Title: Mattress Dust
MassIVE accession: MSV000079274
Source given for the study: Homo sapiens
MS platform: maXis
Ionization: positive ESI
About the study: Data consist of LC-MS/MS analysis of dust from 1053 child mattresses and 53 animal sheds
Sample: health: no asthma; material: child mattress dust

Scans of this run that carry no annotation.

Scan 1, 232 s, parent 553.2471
peakList = [(553.246, 100), (495.241, 23), (496.245, 5), (437.238, 3), (497.247, 1), (438.248, 1), (451.229, 1), (115.956, 1), (389.174, 1), (491.286, 1)]

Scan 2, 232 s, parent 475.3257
peakList = [(475.326, 100)]

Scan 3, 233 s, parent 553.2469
peakList = [(553.246, 100), (495.240, 30), (496.244, 5), (497.239, 4), (437.235, 3)]

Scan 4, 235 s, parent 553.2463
peakList = [(553.245, 100), (495.242, 27), (496.245, 11), (437.236, 6)]

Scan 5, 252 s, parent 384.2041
peakList = [(384.201, 100), (177.110, 8), (381.696, 7), (144.074, 6), (133.086, 6), (382.204, 4)]

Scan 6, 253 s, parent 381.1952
peakList = [(381.197, 100), (233.068, 50), (177.112, 30), (277.095, 26), (347.139, 21), (196.089, 20), (218.098, 20), (189.043, 19), (259.084, 18), (262.123, 18), (144.074, 18), (359.177, 17), (240.117, 16)]

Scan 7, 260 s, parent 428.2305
peakList = [(428.230, 100), (177.111, 12), (189.040, 7), (144.077, 6), (425.215, 5), (133.087, 5), (166.093, 5), (221.139, 5), (233.068, 5)]

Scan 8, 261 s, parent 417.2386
peakList = [(347.204, 100), (361.219, 42), (348.207, 12), (361.181, 10), (178.113, 8), (133.085, 7), (343.211, 7), (144.076, 7), (287.149, 7), (177.114, 6), (329.185, 6), (245.140, 6)]

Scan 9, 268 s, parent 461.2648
peakList = [(391.234, 100), (405.246, 94), (375.225, 24), (133.090, 22), (177.105, 22), (373.224, 22), (146.093, 21), (417.253, 21)]

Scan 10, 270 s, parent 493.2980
peakList = [(493.298, 100), (491.263, 5), (177.113, 3), (166.090, 3), (133.087, 2)]

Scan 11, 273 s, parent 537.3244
peakList = [(537.323, 100), (537.204, 17)]

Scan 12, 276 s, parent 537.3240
peakList = [(537.324, 100), (535.292, 11), (166.085, 8), (177.112, 7), (535.787, 7)]

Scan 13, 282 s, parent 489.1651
peakList = [(251.080, 100), (361.115, 48), (273.063, 45), (489.162, 40), (145.016, 27), (291.076, 17), (163.029, 15), (317.096, 13), (252.085, 12), (255.056, 11), (274.065, 10), (362.124, 8), (299.083, 7), (253.080, 5), (207.055, 4)]

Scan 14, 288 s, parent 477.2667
peakList = [(477.268, 100), (419.262, 17), (405.248, 11), (420.265, 6), (475.254, 5), (406.248, 3), (401.238, 2), (421.283, 2), (474.200, 2), (389.242, 1)]

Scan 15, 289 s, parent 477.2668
peakList = [(477.266, 100), (419.262, 16), (420.265, 5), (405.247, 5), (475.257, 3), (406.252, 3), (417.250, 2)]

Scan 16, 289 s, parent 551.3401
peakList = [(551.339, 100), (549.328, 4)]

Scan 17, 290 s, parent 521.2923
peakList = [(521.291, 100), (449.270, 17), (463.286, 13), (450.267, 5), (419.266, 3), (464.295, 3)]

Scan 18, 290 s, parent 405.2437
peakList = [(405.245, 100), (403.229, 30), (331.206, 14), (345.186, 13), (273.165, 12), (332.208, 6), (215.122, 5), (313.202, 5), (331.173, 5)]

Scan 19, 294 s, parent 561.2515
peakList = [(561.249, 100), (560.387, 4)]

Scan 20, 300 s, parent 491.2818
peakList = [(491.283, 100), (419.262, 71), (420.266, 17), (133.087, 4)]

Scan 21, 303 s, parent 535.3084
peakList = [(535.308, 100), (463.286, 28), (133.083, 11), (166.085, 8), (445.270, 7), (464.293, 6), (465.290, 6), (177.111, 5)]

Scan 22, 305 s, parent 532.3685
peakList = [(463.288, 100), (117.054, 35), (177.113, 15), (464.289, 15)]

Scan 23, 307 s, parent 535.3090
peakList = [(535.309, 100), (463.287, 29), (477.305, 11), (464.290, 5), (533.292, 5), (478.303, 4), (431.261, 3), (419.249, 3)]

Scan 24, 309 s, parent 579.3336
peakList = [(579.333, 100), (507.312, 20), (508.311, 15), (177.109, 7), (577.310, 5), (521.334, 5)]

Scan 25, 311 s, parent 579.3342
peakList = [(579.334, 100), (507.313, 13), (521.328, 7), (522.331, 6), (577.321, 4), (508.320, 4)]

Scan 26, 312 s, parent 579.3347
peakList = [(579.335, 100), (521.330, 11), (507.311, 8), (577.316, 5), (522.322, 5)]

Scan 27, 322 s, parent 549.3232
peakList = [(549.324, 100), (477.304, 28), (478.308, 11), (491.286, 7), (459.299, 5)]

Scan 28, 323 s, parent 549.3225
peakList = [(549.323, 100), (477.302, 31), (478.306, 12), (459.288, 3)]

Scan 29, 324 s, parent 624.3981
peakList = [(623.396, 100), (624.398, 36)]

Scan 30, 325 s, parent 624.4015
peakList = [(623.398, 100), (624.399, 34)]

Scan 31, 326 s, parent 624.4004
peakList = [(623.399, 100), (624.402, 35)]

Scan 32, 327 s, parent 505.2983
peakList = [(505.298, 100), (433.278, 21), (447.290, 13), (503.283, 5), (448.300, 5), (434.274, 4), (331.208, 3), (431.263, 3), (445.268, 2), (435.285, 2), (273.170, 2), (429.244, 2), (432.260, 2), (389.254, 2)]

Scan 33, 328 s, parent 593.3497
peakList = [(593.350, 100), (521.331, 23), (591.353, 7), (522.333, 5), (503.314, 4)]

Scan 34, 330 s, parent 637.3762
peakList = [(637.374, 100), (565.357, 20), (291.038, 19), (507.130, 12), (293.030, 11), (162.987, 10), (566.359, 9), (635.183, 9), (335.061, 8), (509.126, 8), (379.085, 7), (149.074, 6), (465.102, 5), (294.024, 5)]

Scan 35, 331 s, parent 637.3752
peakList = [(637.375, 100), (566.363, 13), (565.349, 11), (291.036, 11), (579.380, 7)]

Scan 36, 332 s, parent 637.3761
peakList = [(637.376, 100), (579.371, 7), (635.350, 5), (123.091, 3)]

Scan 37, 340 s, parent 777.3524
peakList = [(777.351, 100)]

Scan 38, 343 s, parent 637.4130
peakList = [(637.414, 100)]

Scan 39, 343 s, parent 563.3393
peakList = [(563.339, 100), (491.318, 30), (492.322, 13), (473.312, 3)]

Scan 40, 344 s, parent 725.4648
peakList = [(725.465, 100), (271.158, 4), (723.408, 4)]
